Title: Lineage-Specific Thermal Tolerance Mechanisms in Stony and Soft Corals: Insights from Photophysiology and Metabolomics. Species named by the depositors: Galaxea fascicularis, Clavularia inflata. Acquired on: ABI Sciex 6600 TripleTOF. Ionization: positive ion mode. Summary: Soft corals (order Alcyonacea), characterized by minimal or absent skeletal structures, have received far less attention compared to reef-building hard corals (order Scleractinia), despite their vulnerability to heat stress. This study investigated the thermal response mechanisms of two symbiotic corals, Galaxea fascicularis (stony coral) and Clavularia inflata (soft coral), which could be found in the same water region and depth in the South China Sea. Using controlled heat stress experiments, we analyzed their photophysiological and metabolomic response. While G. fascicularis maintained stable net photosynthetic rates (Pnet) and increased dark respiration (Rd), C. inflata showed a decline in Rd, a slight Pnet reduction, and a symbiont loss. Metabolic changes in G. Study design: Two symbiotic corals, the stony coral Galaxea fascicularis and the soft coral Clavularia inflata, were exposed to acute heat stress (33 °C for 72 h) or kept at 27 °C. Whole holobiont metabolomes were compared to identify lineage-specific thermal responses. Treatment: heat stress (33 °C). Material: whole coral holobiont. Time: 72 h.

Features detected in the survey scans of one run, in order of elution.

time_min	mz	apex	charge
3.20	532.375	4.2e6	-
3.20	496.341	4.2e6	1
3.20	625.507	3.2e6	1
3.20	592.383	3.2e6	1
3.20	500.483	2.4e6	1
3.20	516.309	1.7e6	-
3.20	216.124	1.4e6	-
3.20	665.500	1.3e6	-
3.20	165.114	1.1e6	-
3.21	431.338	1.2e7	1
3.21	428.337	9.8e6	1
3.21	522.393	7.2e6	1
3.21	126.066	3.3e6	-
3.21	504.478	1.4e6	-
3.21	629.502	1.2e6	-
3.21	508.341	9.2e5	-
3.21	478.366	9.2e5	-
3.21	695.326	8.4e5	-
3.22	180.102	8.0e6	-
3.22	416.337	7.4e6	1
3.22	198.124	3.1e6	-
3.22	610.360	1.0e6	-
3.22	361.274	9.9e5	-
3.23	489.344	1.0e7	1
3.23	582.401	7.0e6	1
3.23	206.102	6.6e6	1
3.23	628.443	3.9e6	1
3.23	508.377	1.1e6	-
3.23	244.118	9.0e5	-
3.23	415.158	8.7e5	-
3.24	414.322	4.0e6	1
3.24	412.306	3.5e6	1
3.24	538.375	2.2e6	1
3.24	85.040	1.7e6	-
3.24	186.077	1.2e6	-
3.24	152.082	9.3e5	-
3.24	177.051	8.8e5	-
3.26	450.335	1.0e7	1
3.26	315.196	8.4e6	-
3.26	299.201	4.3e6	-
